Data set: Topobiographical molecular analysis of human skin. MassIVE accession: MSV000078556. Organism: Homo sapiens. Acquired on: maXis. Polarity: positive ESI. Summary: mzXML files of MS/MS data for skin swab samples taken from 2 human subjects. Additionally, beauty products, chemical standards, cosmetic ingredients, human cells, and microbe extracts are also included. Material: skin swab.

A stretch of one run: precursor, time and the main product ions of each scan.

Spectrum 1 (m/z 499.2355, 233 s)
496.590,9; 435.201,9; 430.127,7; 420.700,8; 363.212,9; 303.719,9; 300.074,8; 272.199,9; 271.118,9; 265.141,7; 263.783,10; 263.120,11; 262.114,19; 261.110,100; 211.130,7; 210.148,7; 194.086,7; 188.105,8; 159.031,7; 155.101,7; 149.128,9; 120.876,7

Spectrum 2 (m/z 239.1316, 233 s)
187.109,5; 178.027,4; 165.079,5; 164.078,20; 163.075,100; 162.811,5; 133.057,5; 107.049,4; 106.036,12; 105.033,47; 105.010,6

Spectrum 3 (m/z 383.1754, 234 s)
381.193,7; 366.169,9; 365.160,19; 323.176,5; 297.084,6; 280.093,6; 279.087,13; 261.074,14; 252.214,5; 251.198,5; 211.023,15; 194.012,7; 193.013,100; 185.115,5; 175.003,6; 166.018,6; 165.019,17; 137.023,8; 110.031,5; 109.031,10; 105.091,28; 103.019,6

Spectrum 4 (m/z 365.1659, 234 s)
360.912,24; 331.951,25; 323.090,30; 318.279,25; 279.090,29; 270.997,28; 267.194,24; 266.149,24; 259.090,30; 245.163,24; 245.129,24; 221.078,25; 209.043,27; 195.120,25; 193.015,100; 183.100,31; 177.100,28; 165.017,24; 149.131,24; 137.023,31; 109.029,27; 101.061,25

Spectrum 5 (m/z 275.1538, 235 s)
262.081,8; 255.131,8; 241.071,7; 238.059,6; 217.155,6; 217.079,6; 215.126,14; 211.170,7; 147.106,8; 147.062,7; 143.014,7; 137.061,8; 133.067,6; 130.999,6; 130.091,17; 129.092,100; 127.110,9; 126.906,6; 101.059,6; 99.046,8; 97.994,7; 97.028,8

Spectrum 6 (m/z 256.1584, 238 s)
200.075,3; 164.079,12; 163.076,100; 105.034,22

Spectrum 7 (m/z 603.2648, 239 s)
600.090,6; 590.558,7; 582.325,7; 565.290,7; 541.841,7; 417.001,6; 403.132,7; 386.724,7; 367.205,8; 367.144,11; 366.135,15; 365.135,100; 309.057,6; 286.157,6; 284.787,6; 261.110,18; 215.024,6; 208.150,7; 200.084,6; 195.115,6; 141.092,7; 133.087,6

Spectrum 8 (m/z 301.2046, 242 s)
301.200,100; 284.106,9; 265.096,9; 243.062,8; 225.045,7; 221.140,10; 215.125,5; 197.115,5; 183.124,8; 147.067,8; 135.076,9; 129.057,8; 123.118,7; 111.043,13; 101.059,7; 100.046,7

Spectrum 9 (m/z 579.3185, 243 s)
560.234,7; 471.356,6; 448.234,6; 395.164,8; 358.080,9; 343.170,8; 342.196,19; 341.195,100; 339.122,6; 338.106,7; 262.111,6; 261.113,9; 260.221,6; 193.013,6; 183.012,6; 181.043,6; 147.048,7; 146.095,7; 124.087,8; 119.969,6; 105.073,6; 97.064,6

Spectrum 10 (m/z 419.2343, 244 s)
403.383,9; 402.219,12; 401.217,100; 387.237,31; 385.248,14; 384.213,12; 383.206,34; 369.231,10; 298.139,13; 255.108,9; 246.142,11; 245.138,61; 233.121,13; 231.123,44; 228.131,9; 227.127,61; 217.146,13; 213.113,46; 200.087,8; 189.109,20; 181.056,10; 171.104,9

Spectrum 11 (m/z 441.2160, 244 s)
427.262,64; 425.333,67; 425.298,58; 405.366,70; 345.138,79; 329.034,58; 324.993,58; 323.082,100; 289.111,58; 273.099,58; 261.107,73; 245.073,58; 233.941,79; 229.155,64; 228.082,73; 205.132,58; 177.116,58; 176.093,67; 175.153,70; 136.095,61; 117.092,58; 107.090,64

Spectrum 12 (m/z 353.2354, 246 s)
351.216,100; 351.172,93; 337.118,50; 334.172,60; 319.177,52; 291.116,50; 264.148,45; 263.212,52; 257.065,60; 239.063,50; 235.074,64; 215.129,52; 189.124,50; 189.072,52; 182.157,52; 147.082,52; 143.104,64; 125.101,45; 123.083,45

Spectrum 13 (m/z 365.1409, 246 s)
363.212,100; 363.173,36; 335.132,62; 329.254,45; 329.179,45; 325.169,50; 323.225,50; 319.159,45; 303.164,38; 299.201,52; 295.143,48; 273.037,55; 272.695,60; 271.243,45; 263.028,52; 245.179,45; 153.090,64; 152.049,50; 110.073,48; 107.047,45; 105.069,45; 102.038,52

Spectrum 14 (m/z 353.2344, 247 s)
353.231,100; 351.216,10; 351.179,5; 315.102,7; 309.096,5; 295.037,6; 283.232,5; 267.139,5; 263.122,6; 259.215,6; 238.074,5; 234.088,6; 213.079,5; 209.112,5; 195.121,5; 182.120,6; 174.987,6; 167.070,6; 163.111,5; 156.997,5; 146.028,6; 125.099,5

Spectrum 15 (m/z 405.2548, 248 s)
403.136,7; 388.239,20; 387.236,100; 369.226,17; 363.258,7; 358.200,7; 345.196,7; 316.239,7; 313.192,10; 277.218,11; 262.136,7; 259.154,11; 245.136,35; 229.141,13; 228.132,10; 227.127,12; 217.143,29; 189.122,7; 155.106,9; 151.075,11; 141.089,6; 110.065,7

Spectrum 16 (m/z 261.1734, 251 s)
259.096,52; 247.081,48; 243.164,41; 222.055,59; 220.024,55; 215.129,43; 209.151,41; 202.994,52; 202.068,50; 201.071,45; 200.075,82; 197.119,52; 193.125,55; 169.086,55; 168.151,43; 166.121,43; 158.089,50; 157.086,32; 155.035,48; 155.017,100; 129.092,52; 111.043,55

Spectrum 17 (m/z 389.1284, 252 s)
389.124,100; 387.228,9; 374.095,12; 359.079,12; 344.057,15; 324.029,11; 315.043,9; 313.071,8; 312.932,9; 301.122,8; 301.040,12; 287.057,13; 274.043,8; 245.040,12; 244.033,10; 229.041,9; 217.111,8; 215.062,8; 211.023,16; 183.029,7; 149.021,7; 147.110,8

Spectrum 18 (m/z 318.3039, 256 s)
311.158,49; 302.034,62; 299.173,44; 283.171,100; 277.205,51; 268.092,53; 256.223,33; 253.067,47; 236.115,53; 233.179,44; 233.085,44; 198.958,62; 188.078,84; 170.065,53; 151.063,42; 150.062,84; 145.886,42; 133.067,36; 118.090,53; 107.047,38

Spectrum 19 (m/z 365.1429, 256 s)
363.175,100; 321.159,59; 306.111,54; 303.158,54; 299.142,51; 294.167,54; 249.067,54; 247.069,51; 246.123,54; 243.093,46; 239.143,46; 224.139,62; 200.061,54; 188.051,54; 163.113,59; 152.105,57

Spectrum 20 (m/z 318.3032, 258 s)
318.301,100; 298.252,5; 283.182,5; 266.078,5; 233.064,6; 227.090,6; 217.137,7; 193.995,5; 150.059,6; 149.057,6

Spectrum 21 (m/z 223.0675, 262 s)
221.084,41; 210.991,45; 210.018,57; 207.067,47; 207.032,100; 205.098,39; 198.997,41; 195.118,53; 193.093,43; 192.996,45; 192.003,37; 190.995,69; 188.065,47; 184.083,41; 182.979,39; 179.143,37; 169.038,31; 151.024,31; 142.999,39; 137.001,69; 133.015,35; 101.954,39

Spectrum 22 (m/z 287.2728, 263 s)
287.271,69; 271.239,9; 270.239,27; 255.083,6; 247.100,8; 243.063,7; 237.056,8; 235.209,8; 227.217,29; 226.217,100; 226.182,6; 222.182,7; 216.040,6; 210.117,6; 205.166,7; 190.090,6; 165.125,7; 129.068,6; 123.078,8; 115.076,7; 113.060,7; 79.878,7

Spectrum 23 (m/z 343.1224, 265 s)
343.118,100; 341.272,2; 328.093,4; 313.072,5; 298.053,2; 291.194,3; 285.075,9; 270.057,3; 243.096,3; 243.065,2; 242.059,2; 223.128,2; 214.062,3; 199.022,4; 181.013,8; 163.076,6; 153.017,12; 135.043,3; 133.065,7; 125.023,5; 105.071,2; 105.034,5

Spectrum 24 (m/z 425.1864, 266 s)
423.119,10; 407.173,15; 397.967,8; 393.238,6; 375.237,7; 301.139,6; 279.084,14; 261.075,10; 221.090,7; 211.019,10; 194.021,8; 193.015,44; 177.119,6; 166.016,8; 165.019,9; 155.057,6; 147.101,39; 144.076,6; 137.024,6; 130.095,11; 129.091,100; 110.976,6

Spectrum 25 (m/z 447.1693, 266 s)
445.303,94; 431.231,73; 427.227,76; 412.216,64; 403.060,64; 374.261,67; 339.693,64; 329.033,61; 301.216,82; 275.124,64; 239.129,61; 228.139,76; 225.128,64; 209.156,58; 183.100,58; 171.098,58; 170.083,64; 169.083,100; 160.118,70; 160.086,67; 119.082,64; 108.088,61

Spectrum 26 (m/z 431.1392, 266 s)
429.303,28; 416.111,41; 402.088,64; 401.084,95; 371.039,52; 359.069,41; 357.059,92; 353.031,26; 343.041,46; 341.065,70; 340.057,79; 339.054,71; 329.063,64; 287.055,100; 285.076,27; 271.056,32; 269.044,36; 259.059,31; 241.084,29; 233.080,30; 231.067,27; 218.060,26

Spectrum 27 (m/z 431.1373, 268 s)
431.133,100; 429.239,16; 416.109,9; 401.085,10; 395.277,15; 385.063,7; 377.267,13; 359.069,7; 340.052,10; 339.052,11; 329.060,11; 287.055,11; 282.934,7; 256.896,7; 235.132,10; 221.155,9; 177.113,7; 170.127,6; 163.149,6; 143.111,10; 124.084,7; 111.049,6

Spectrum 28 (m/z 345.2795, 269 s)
345.275,50; 343.178,4; 301.261,4; 299.258,5; 291.187,5; 264.119,5; 244.062,5; 235.071,4; 233.076,5; 227.220,14; 226.216,100; 171.132,4; 164.123,5; 164.100,4; 164.078,8; 163.075,27; 155.111,4; 149.136,5; 146.104,4; 106.039,5; 105.031,23; 76.074,4

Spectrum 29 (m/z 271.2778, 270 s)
271.275,81; 269.256,4; 264.714,6; 263.080,5; 256.272,5; 255.256,8; 254.247,18; 253.226,5; 251.203,5; 242.235,5; 241.235,21; 240.232,100; 240.183,4; 237.057,5; 228.055,5; 191.145,5; 183.090,5; 176.128,4; 114.970,5; 110.102,5; 109.099,5; 100.084,7

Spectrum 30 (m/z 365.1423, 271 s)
363.222,85; 363.186,41; 362.152,46; 347.193,41; 319.151,100; 305.169,51; 302.041,49; 273.204,61; 262.126,59; 245.120,49; 229.074,46; 219.102,59; 211.202,46; 150.067,61; 130.967,51; 127.074,54
